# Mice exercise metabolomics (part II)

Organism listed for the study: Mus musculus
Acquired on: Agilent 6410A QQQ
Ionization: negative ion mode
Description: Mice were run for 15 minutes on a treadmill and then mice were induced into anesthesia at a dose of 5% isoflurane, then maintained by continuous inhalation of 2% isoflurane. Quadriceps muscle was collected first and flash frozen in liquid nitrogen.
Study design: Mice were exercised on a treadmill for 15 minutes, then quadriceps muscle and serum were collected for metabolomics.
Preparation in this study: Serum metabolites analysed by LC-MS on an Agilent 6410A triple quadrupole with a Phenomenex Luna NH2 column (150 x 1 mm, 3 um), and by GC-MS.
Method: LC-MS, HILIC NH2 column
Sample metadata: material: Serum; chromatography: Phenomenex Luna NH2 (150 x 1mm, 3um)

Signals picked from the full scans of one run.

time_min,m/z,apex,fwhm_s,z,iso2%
7.29,285.104,4.7e3,10,-,-
7.29,284.267,2.1e3,55,-,-
7.30,407.197,1.6e3,24,-,-
7.32,143.108,4.5e3,103,-,-
7.32,331.150,1.6e3,22,-,-
7.34,125.010,4.2e3,24,-,-
7.34,449.307,3.4e3,23,1,-
7.34,265.147,3.1e3,36,-,-
7.37,129.091,4.0e3,42,-,-
7.40,464.300,3.4e3,19,1,-
7.42,348.122,2.7e3,17,-,-
7.47,271.097,2.4e3,6,-,-
7.47,269.246,2.0e3,35,-,-
7.49,342.140,3.5e3,19,-,-
7.49,314.115,3.1e3,16,-,-
7.49,109.041,1.9e3,23,-,-
7.50,256.236,3.5e3,43,-,-
7.50,439.057,2.8e3,17,-,-
7.52,460.110,4.5e3,14,-,-
7.52,215.091,2.0e3,20,-,-
7.54,481.169,3.2e3,12,-,-
7.54,329.160,1.7e3,10,-,-
7.55,248.974,6.6e3,20,-,-
7.55,335.096,6.4e3,13,-,-
7.55,308.084,1.8e3,15,-,-
7.57,314.041,4.5e3,13,-,-
7.57,482.092,2.5e3,13,-,-
7.57,503.148,2.2e3,11,-,-
7.57,343.094,2.1e3,10,-,-
7.57,133.051,1.8e3,25,-,-
7.57,317.160,1.7e3,27,-,-
7.59,286.102,6.6e3,26,-,-
7.59,357.077,4.4e3,6,-,-
7.59,140.033,2.9e3,18,-,-
7.59,199.170,2.5e3,38,-,-
7.59,504.072,1.6e3,9,-,-
7.60,273.008,4.0e3,13,-,-
7.60,397.071,2.0e3,12,-,-
7.60,420.006,1.6e3,9,-,-
7.62,263.032,2.6e3,15,-,-
